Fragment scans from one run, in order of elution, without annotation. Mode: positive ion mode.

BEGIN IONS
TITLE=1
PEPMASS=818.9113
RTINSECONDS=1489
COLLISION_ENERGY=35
472.241 65
665.760 109
666.418 79
679.758 354
680.482 329
687.948 70
722.636 128
736.600 857
744.403 144
778.036 529
786.640 999
787.512 139
801.194 233
809.496 79
END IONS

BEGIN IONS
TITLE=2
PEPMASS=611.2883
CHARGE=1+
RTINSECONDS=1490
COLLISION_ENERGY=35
195.054 107
366.210 100
367.225 115
370.189 89
397.214 302
398.223 625
399.218 834
437.326 94
438.254 163
448.342 256
449.245 686
450.233 999
578.678 108
579.289 325
END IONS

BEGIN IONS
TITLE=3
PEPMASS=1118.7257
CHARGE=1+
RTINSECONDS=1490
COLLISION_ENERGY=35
1002.234 258
1058.965 999
1089.207 485
END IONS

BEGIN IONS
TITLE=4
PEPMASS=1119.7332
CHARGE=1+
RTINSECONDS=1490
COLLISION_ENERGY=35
440.035 614
594.305 760
664.539 250
782.556 733
795.013 999
796.487 538
836.441 300
857.305 293
957.166 303
1052.640 964
1056.786 389
1087.225 191
1101.458 538
END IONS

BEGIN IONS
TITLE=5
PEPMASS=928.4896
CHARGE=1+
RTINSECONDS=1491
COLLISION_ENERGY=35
619.267 305
748.296 673
766.295 167
781.326 46
910.261 999
END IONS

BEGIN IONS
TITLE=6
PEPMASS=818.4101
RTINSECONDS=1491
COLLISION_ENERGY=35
472.341 68
642.343 48
665.809 58
666.414 76
680.025 513
687.655 53
722.301 98
736.522 559
744.293 84
777.853 418
778.466 142
786.551 999
800.659 90
801.415 102
END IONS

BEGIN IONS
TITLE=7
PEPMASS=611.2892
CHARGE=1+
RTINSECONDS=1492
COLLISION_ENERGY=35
195.100 113
366.275 101
367.212 88
369.395 86
370.187 80
397.185 377
398.224 673
399.247 914
437.149 103
438.255 135
448.177 192
449.204 585
450.237 999
579.331 479
END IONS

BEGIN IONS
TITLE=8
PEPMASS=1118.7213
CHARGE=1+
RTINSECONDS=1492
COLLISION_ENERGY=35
599.660 999
638.415 345
661.643 344
666.740 505
669.339 174
785.377 818
793.985 806
830.087 205
883.418 236
957.477 696
966.224 777
1066.337 645
1072.619 650
1099.917 236
END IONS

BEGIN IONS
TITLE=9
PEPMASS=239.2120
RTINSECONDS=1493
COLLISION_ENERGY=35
89.106 197
133.122 483
175.092 197
183.120 355
193.209 361
194.059 210
202.085 196
203.155 299
204.173 144
207.163 198
208.086 189
211.076 147
221.127 999
221.964 113
END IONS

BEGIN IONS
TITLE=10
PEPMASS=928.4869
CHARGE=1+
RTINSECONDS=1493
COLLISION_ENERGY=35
619.323 263
748.279 643
766.343 171
781.243 56
910.271 999
END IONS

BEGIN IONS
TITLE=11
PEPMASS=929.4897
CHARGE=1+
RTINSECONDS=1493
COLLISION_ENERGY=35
619.301 73
620.418 321
749.212 844
767.379 149
782.419 55
893.230 84
911.303 999
END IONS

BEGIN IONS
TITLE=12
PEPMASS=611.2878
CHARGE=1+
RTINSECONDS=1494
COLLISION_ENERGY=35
195.234 114
366.250 91
367.238 95
369.372 92
397.230 318
398.262 615
399.252 870
437.150 105
438.203 144
448.232 173
449.227 580
450.284 999
579.317 418
593.284 100
END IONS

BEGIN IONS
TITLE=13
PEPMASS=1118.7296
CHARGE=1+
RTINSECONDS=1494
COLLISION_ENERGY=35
645.306 999
655.122 156
666.062 121
757.748 576
793.572 146
815.907 168
822.271 530
909.937 428
1042.541 119
1064.146 144
1096.984 803
1100.048 297
END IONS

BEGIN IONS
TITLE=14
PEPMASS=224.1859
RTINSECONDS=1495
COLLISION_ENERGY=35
183.019 173
207.089 999
208.178 183
END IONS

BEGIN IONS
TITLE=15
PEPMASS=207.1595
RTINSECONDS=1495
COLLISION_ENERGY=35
89.114 244
133.059 477
145.075 325
151.069 999
END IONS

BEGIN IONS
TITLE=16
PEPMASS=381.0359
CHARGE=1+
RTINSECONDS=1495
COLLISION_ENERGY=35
311.945 323
312.974 999
END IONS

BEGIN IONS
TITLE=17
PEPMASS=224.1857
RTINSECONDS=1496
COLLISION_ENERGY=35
182.942 100
207.137 999
208.111 65
END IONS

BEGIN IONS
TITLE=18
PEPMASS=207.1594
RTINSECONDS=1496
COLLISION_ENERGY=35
133.136 536
145.100 333
151.180 999
END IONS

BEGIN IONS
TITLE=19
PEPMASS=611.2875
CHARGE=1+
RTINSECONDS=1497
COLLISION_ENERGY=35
195.061 139
196.118 82
366.253 78
367.269 95
369.206 94
370.233 83
397.241 351
398.271 687
399.245 913
438.107 91
448.183 156
449.194 614
450.200 999
579.333 438
END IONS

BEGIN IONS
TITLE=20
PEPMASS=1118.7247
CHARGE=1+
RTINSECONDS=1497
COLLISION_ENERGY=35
424.917 295
446.350 434
499.412 535
618.483 501
619.310 436
692.214 858
704.617 635
777.409 999
858.130 357
902.285 393
905.636 545
956.324 678
963.546 909
1074.684 508
END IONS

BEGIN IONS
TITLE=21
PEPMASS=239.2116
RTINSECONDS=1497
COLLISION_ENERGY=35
89.051 110
97.033 41
133.067 351
151.054 95
162.969 74
193.153 54
197.000 133
203.052 86
203.989 42
208.261 999
209.180 43
211.109 59
221.162 401
222.185 151
END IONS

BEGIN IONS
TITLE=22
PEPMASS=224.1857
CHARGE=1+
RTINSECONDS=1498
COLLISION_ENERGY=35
182.937 47
207.077 999
END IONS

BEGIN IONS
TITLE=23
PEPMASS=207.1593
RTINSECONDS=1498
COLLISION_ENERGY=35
133.146 503
145.149 327
151.075 999
END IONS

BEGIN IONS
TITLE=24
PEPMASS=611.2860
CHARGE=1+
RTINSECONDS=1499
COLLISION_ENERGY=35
195.095 170
366.258 91
367.234 112
369.162 79
370.122 72
397.236 306
398.273 578
399.258 764
437.218 76
438.252 98
448.302 122
449.292 602
450.302 999
579.227 470
END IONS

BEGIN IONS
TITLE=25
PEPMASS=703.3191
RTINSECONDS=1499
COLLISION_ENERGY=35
213.253 928
281.165 268
314.779 355
363.237 356
453.132 411
478.164 308
497.261 496
523.211 283
541.186 289
566.521 571
603.413 323
659.122 446
662.150 767
685.082 999
END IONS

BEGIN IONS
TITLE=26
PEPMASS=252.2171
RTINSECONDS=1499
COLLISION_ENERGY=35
207.205 999
234.161 44
END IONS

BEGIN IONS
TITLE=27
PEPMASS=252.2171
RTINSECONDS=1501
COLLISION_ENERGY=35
207.123 999
END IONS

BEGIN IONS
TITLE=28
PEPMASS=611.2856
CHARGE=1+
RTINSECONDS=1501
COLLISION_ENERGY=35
195.119 87
196.099 94
236.203 88
369.222 71
397.267 311
398.285 598
399.233 827
436.314 71
437.198 100
438.165 96
448.253 133
449.274 571
450.249 999
579.226 420
END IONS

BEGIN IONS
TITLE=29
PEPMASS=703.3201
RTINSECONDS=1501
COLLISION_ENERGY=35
477.332 344
501.330 407
541.555 291
549.714 770
554.203 266
579.331 359
596.385 357
599.241 892
631.261 312
650.057 609
659.033 328
668.149 340
685.316 999
686.263 457
END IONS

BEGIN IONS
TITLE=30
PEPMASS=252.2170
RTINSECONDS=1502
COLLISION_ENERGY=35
207.134 999
END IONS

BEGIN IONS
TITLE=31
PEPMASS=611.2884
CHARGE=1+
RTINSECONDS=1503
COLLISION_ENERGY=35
195.100 116
196.199 73
366.231 94
367.250 99
397.232 301
398.214 663
399.251 785
437.243 82
438.286 132
448.304 203
449.261 607
450.267 999
578.555 71
579.288 371
END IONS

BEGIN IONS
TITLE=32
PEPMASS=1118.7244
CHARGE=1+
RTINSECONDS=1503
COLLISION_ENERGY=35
657.390 245
683.232 150
704.522 104
708.468 196
775.055 189
786.133 132
794.370 433
870.278 76
888.252 309
922.124 98
944.334 569
988.907 200
1034.559 122
1100.469 999
END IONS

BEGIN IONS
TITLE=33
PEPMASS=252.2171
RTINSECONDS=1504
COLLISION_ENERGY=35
207.088 999
END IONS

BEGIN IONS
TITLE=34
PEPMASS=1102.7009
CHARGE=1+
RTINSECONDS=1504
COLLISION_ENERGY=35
339.282 71
485.094 125
486.208 214
607.148 66
608.271 82
647.323 127
648.416 292
665.246 534
666.208 999
746.155 68
892.467 69
893.360 104
1044.401 292
1084.455 435
END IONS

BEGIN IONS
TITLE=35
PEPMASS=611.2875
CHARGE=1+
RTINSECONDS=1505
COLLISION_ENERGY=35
195.046 119
196.071 72
366.198 91
367.205 111
370.246 99
397.240 353
398.280 632
399.266 761
437.241 71
438.295 121
448.210 159
449.224 552
450.263 999
579.235 492
END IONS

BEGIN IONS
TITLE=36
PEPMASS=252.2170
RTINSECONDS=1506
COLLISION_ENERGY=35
207.192 999
END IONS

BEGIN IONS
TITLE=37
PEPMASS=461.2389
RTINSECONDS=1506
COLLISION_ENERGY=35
191.025 157
213.251 447
277.215 141
299.242 299
303.200 156
337.224 138
357.148 134
370.778 306
398.823 300
407.335 457
412.887 150
438.299 162
443.108 999
452.670 186
END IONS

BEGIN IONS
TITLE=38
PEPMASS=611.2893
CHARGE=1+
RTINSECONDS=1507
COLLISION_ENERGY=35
195.026 111
196.098 85
366.255 74
367.292 103
370.223 102
397.254 315
398.261 621
399.290 736
437.179 111
438.247 141
448.170 150
449.254 542
450.229 999
579.341 358
END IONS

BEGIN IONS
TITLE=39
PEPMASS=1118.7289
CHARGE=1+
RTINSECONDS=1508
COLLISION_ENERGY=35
459.159 605
471.971 218
500.155 463
776.783 379
850.738 498
881.534 392
897.480 283
902.341 332
956.386 205
1064.566 699
1072.431 896
1086.156 974
1100.094 999
1100.721 379
END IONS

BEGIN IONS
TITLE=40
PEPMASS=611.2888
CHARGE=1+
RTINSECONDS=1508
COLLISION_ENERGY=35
195.155 150
196.157 107
236.183 82
366.289 90
367.249 95
397.280 393
398.202 606
399.333 791
437.144 110
438.156 147
448.192 212
449.261 719
450.260 999
579.297 387
END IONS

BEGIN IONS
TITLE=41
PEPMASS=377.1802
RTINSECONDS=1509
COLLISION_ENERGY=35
307.981 277
308.985 999
END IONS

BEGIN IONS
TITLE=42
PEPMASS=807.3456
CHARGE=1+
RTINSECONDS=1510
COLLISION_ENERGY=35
613.116 515
645.208 565
652.283 92
666.223 66
684.173 142
739.063 59
757.104 546
770.961 44
775.186 999
789.205 370
END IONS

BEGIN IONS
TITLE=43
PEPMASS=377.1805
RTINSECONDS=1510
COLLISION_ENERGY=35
308.010 291
308.950 999
END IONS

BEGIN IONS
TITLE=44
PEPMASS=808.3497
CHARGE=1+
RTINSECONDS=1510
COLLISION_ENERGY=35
612.457 68
613.485 160
614.343 327
645.418 135
646.211 450
653.304 62
685.386 83
722.292 64
732.289 82
740.178 74
758.201 434
776.257 999
780.438 141
790.275 359
END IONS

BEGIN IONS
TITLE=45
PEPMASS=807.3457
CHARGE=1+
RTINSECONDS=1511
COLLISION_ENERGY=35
489.958 45
522.181 72
613.217 701
634.229 59
645.122 944
652.352 174
666.100 68
684.177 149
731.217 86
739.170 95
757.113 602
771.225 55
775.158 999
789.195 328
END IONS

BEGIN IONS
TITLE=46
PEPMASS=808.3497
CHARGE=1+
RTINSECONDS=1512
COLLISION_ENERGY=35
523.330 60
613.282 238
614.238 623
635.339 62
645.153 133
646.247 686
653.211 101
685.127 133
754.605 58
758.162 467
776.226 999
780.401 266
790.265 366
791.426 84
END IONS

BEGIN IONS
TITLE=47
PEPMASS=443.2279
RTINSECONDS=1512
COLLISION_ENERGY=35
165.040 53
184.106 88
209.175 66
280.846 101
285.046 89
303.215 225
361.262 71
389.208 103
401.442 60
402.168 67
407.212 341
420.388 80
425.135 999
434.486 160
END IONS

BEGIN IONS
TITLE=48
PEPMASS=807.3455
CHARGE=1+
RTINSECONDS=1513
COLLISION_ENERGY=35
613.254 651
645.097 999
652.058 93
666.133 58
684.305 112
739.153 55
757.171 437
775.225 861
789.110 335
END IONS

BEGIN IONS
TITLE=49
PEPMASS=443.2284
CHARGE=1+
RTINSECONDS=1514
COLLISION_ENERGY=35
199.171 73
205.167 89
223.232 70
261.101 212
267.228 72
285.318 116
303.140 579
387.266 110
389.186 126
402.150 79
407.301 597
411.668 71
415.270 69
425.171 999
END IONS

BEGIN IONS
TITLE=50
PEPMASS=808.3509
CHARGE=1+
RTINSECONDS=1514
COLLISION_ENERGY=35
492.951 97
523.160 169
613.271 221
614.235 859
635.257 99
645.324 210
646.223 999
697.407 127
758.373 696
764.482 138
776.184 983
780.364 509
790.404 648
791.403 327
END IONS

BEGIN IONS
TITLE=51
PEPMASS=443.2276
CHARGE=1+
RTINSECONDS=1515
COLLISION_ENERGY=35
137.100 82
189.119 99
237.031 123
303.115 348
310.891 76
317.273 111
341.207 102
364.709 149
383.672 83
397.228 78
400.168 80
407.128 360
425.094 999
434.231 212
END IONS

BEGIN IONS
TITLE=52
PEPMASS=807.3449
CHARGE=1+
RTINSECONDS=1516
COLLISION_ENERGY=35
476.385 41
490.034 145
613.110 469
622.378 45
627.354 48
634.238 93
645.263 614
684.226 108
745.161 48
756.490 43
757.191 442
763.390 106
775.252 999
789.219 409
END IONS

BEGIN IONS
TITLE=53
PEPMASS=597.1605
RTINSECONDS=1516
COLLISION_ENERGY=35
195.138 160
273.029 213
307.038 109
315.079 321
325.172 116
339.139 75
381.015 172
385.317 67
399.238 65
417.105 149
435.203 79
459.192 110
561.202 115
578.915 999
END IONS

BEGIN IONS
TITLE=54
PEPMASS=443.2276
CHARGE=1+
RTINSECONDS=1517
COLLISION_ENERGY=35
199.078 52
267.111 180
303.026 207
307.321 53
311.203 49
339.048 85
357.332 52
376.362 52
389.063 167
396.826 75
402.086 91
407.333 284
425.205 999
433.745 216
END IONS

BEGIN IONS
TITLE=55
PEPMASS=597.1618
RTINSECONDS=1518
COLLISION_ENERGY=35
195.111 112
273.214 144
307.233 79
315.114 358
324.965 230
351.131 66
363.034 84
381.267 107
399.137 134
417.033 100
435.023 178
459.157 77
561.158 114
578.945 999
END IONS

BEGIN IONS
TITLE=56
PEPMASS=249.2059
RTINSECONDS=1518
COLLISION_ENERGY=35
115.015 310
117.072 55
135.093 52
172.988 999
175.091 394
189.057 50
193.122 80
203.233 143
206.163 81
207.213 65
220.215 60
231.129 471
232.104 51
240.065 54
END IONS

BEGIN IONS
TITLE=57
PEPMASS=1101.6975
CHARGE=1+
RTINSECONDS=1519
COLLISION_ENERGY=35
485.322 132
486.316 249
607.165 95
608.251 125
647.233 255
648.276 263
665.264 803
666.331 999
892.260 102
893.280 116
971.577 121
1044.362 344
1084.033 86
1084.664 462
END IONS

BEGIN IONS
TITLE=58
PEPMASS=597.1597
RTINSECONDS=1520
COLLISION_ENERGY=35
195.201 103
273.121 262
315.115 390
325.176 259
339.056 91
381.084 119
385.324 92
398.849 165
417.205 158
435.137 150
553.268 161
561.029 148
578.896 999
579.632 113
END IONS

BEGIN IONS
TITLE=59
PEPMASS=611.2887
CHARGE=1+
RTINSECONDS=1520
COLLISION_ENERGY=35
195.021 115
196.071 86
236.197 77
366.244 81
367.259 104
370.202 106
397.193 327
398.190 633
399.208 836
438.221 134
448.193 137
449.246 692
450.232 999
579.224 491
END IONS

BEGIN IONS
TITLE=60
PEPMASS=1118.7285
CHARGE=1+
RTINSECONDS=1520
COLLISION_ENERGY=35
338.200 742
682.038 232
783.393 269
794.463 246
801.544 235
829.632 538
852.804 519
955.340 488
971.551 161
1074.599 350
1083.000 590
1100.636 999
END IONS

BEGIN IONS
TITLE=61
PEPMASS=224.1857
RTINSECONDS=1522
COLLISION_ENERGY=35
183.000 228
197.120 47
207.093 999
208.037 228
END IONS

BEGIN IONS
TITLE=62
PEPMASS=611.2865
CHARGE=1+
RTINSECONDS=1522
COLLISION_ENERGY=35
195.109 140
196.111 84
366.218 86
367.218 94
370.247 112
397.186 347
398.272 669
399.262 899
437.189 102
438.167 131
448.201 144
449.242 721
450.235 999
579.373 454
END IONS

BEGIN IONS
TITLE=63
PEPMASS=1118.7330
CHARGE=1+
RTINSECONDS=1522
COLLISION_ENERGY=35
660.077 81
664.546 109
724.303 147
755.242 152
775.931 156
776.565 171
816.020 111
924.245 115
956.077 356
1075.929 241
1100.684 999
END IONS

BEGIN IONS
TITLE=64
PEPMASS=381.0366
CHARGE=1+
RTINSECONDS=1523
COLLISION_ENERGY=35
311.997 333
313.013 999
END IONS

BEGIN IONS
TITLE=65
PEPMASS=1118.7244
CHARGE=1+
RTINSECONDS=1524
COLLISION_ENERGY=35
665.350 127
720.079 251
794.314 640
811.046 447
829.384 340
870.705 170
956.107 203
971.094 171
975.711 324
986.494 280
987.995 173
1054.318 358
1082.624 385
1100.650 999
END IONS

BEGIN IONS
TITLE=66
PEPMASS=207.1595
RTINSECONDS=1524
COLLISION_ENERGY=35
89.114 256
133.059 506
145.057 345
151.093 999
189.088 42
END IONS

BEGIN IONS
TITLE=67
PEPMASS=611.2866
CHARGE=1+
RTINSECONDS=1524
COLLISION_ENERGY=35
195.187 132
196.134 84
366.211 104
367.181 117
370.174 146
397.216 261
398.225 609
399.337 819
437.115 86
438.190 118
448.238 162
449.232 604
450.245 999
579.347 394
END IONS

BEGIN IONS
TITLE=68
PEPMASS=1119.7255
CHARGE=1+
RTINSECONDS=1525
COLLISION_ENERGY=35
617.364 69
691.470 111
702.658 182
720.183 664
795.384 449
821.186 316
859.502 156
895.568 69
944.566 81
957.393 999
1065.527 154
1073.773 136
1087.811 132
1101.810 100
END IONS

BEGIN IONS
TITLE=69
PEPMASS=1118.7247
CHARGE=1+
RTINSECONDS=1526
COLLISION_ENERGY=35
473.156 999
624.521 150
651.250 580
663.393 985
851.226 228
938.740 251
956.491 546
1032.705 350
1082.465 374
1090.072 226
1097.304 599
1100.527 222
END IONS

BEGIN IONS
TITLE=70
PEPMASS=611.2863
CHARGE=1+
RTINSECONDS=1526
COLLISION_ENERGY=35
195.080 127
196.130 101
366.341 88
367.261 115
370.147 86
397.215 317
398.241 640
399.248 900
437.275 79
438.223 129
448.256 156
449.251 603
450.356 999
579.218 447
END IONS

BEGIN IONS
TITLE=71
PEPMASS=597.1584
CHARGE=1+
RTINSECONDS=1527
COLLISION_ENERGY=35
273.096 273
307.140 63
315.079 381
325.218 103
339.072 105
351.040 83
381.038 150
385.357 114
398.979 92
435.047 190
506.333 61
553.292 63
561.126 76
578.991 999
END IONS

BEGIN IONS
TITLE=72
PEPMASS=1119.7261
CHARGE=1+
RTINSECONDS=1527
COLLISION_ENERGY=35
682.644 244
691.129 197
748.552 483
771.105 416
777.607 558
795.191 215
826.217 799
892.675 201
921.621 311
939.229 589
957.436 765
1075.187 739
1083.612 999
1087.191 676
END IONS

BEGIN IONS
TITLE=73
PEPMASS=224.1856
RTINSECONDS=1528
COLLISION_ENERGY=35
161.098 46
182.925 251
196.063 40
205.948 61
207.082 999
208.104 259
END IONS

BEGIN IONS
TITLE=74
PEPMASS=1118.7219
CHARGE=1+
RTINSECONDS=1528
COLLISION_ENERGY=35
492.269 330
528.059 555
618.270 161
672.963 207
779.303 317
829.524 539
844.295 999
870.084 964
956.445 837
972.387 538
END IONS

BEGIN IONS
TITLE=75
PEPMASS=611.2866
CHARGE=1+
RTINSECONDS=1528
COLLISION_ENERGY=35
195.110 123
196.110 95
366.230 84
367.323 88
369.267 92
397.238 242
398.222 562
399.231 802
437.163 97
438.141 100
448.212 193
449.186 564
450.168 999
579.290 428
END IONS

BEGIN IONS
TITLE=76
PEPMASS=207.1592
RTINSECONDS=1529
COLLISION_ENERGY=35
89.120 235
133.075 540
151.052 999
END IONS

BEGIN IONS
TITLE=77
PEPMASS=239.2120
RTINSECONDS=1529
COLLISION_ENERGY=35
95.046 178
133.148 793
151.099 250
159.209 266
165.026 244
193.194 432
194.922 999
198.917 132
203.105 281
204.124 437
205.132 224
208.252 456
211.110 341
230.746 269
END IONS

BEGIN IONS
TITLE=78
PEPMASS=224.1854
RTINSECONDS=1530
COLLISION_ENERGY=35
159.005 45
183.221 53
196.974 75
207.176 999
208.090 135
210.138 40
END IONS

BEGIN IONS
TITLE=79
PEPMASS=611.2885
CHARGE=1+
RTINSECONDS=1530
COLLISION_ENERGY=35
195.025 115
196.151 89
366.303 72
367.368 90
370.250 82
397.264 367
398.236 649
399.225 741
437.180 94
438.229 112
448.294 172
449.246 506
450.274 999
579.327 377
END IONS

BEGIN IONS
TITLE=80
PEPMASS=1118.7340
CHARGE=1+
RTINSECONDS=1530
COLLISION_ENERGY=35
454.109 210
519.652 276
793.479 784
794.336 299
795.368 168
939.701 366
955.487 649
956.397 999
1020.309 129
1100.455 849
END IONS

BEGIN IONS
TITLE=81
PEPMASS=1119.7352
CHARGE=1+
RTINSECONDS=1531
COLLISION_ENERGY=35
468.526 169
522.297 159
651.161 243
664.453 157
679.952 215
795.593 165
829.901 193
860.517 307
864.779 153
957.248 999
983.371 425
1008.256 320
1092.257 254
1097.141 188
END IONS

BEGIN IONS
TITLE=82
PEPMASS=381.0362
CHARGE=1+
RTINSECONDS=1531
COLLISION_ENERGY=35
311.975 322
312.982 999
END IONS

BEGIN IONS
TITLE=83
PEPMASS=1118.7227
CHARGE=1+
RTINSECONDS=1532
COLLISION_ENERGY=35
596.287 107
608.462 92
614.664 154
621.284 212
637.278 107
794.295 46
894.244 139
909.484 788
938.397 107
956.280 999
986.426 227
1082.351 479
END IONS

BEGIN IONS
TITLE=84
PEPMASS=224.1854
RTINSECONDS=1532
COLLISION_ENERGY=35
161.020 66
182.836 315
196.979 43
206.158 66
207.137 999
208.093 288
END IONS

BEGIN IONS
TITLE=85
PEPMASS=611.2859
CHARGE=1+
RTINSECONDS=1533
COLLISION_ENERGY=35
195.082 158
196.132 84
366.234 82
367.234 79
369.156 76
397.259 331
398.224 589
399.304 829
437.254 92
438.216 114
448.201 171
449.251 646
450.263 999
579.189 396
END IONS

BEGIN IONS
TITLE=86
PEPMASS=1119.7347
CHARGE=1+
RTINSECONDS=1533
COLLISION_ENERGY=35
511.852 62
573.273 85
660.061 120
689.540 204
795.525 248
887.647 209
913.281 42
939.549 598
957.275 999
977.646 215
1018.979 74
1047.445 568
1056.159 348
1101.068 188
END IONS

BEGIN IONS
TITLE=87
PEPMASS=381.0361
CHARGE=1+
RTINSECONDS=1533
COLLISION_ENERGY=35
311.994 301
312.987 999
END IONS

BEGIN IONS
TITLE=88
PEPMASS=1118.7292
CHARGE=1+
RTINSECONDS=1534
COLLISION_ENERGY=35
411.435 125
794.508 353
825.765 49
827.227 83
870.602 76
886.135 238
956.501 999
986.725 114
1032.847 663
1046.621 162
1100.050 189
1101.697 60
END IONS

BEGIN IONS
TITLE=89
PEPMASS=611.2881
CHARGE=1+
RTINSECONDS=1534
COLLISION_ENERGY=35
195.098 134
196.186 96
366.205 87
367.230 99
370.257 88
397.204 331
398.267 671
399.211 803
437.203 108
438.195 149
448.155 191
449.225 656
450.285 999
579.363 380
END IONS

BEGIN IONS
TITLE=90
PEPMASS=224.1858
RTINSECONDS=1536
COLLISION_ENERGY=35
152.115 59
165.214 49
182.842 174
193.089 40
196.038 52
196.987 62
207.145 999
208.078 243
END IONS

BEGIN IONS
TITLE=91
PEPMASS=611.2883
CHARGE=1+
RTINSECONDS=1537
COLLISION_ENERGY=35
195.017 121
366.199 79
367.318 96
369.192 79
370.226 76
397.261 322
398.234 609
399.205 817
437.202 66
438.239 113
448.236 136
449.187 608
450.194 999
579.264 346
END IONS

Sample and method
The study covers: Solanum lycopersicum, Solanum peruvianum, Solanum pennellii, Solanum galapagense
MS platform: LTQ-FT (Thermo Fisher Scientific)
Sample: cultivar: Micro-Tom; organism: Solanum lycopersicum; tissue: fruit
Project: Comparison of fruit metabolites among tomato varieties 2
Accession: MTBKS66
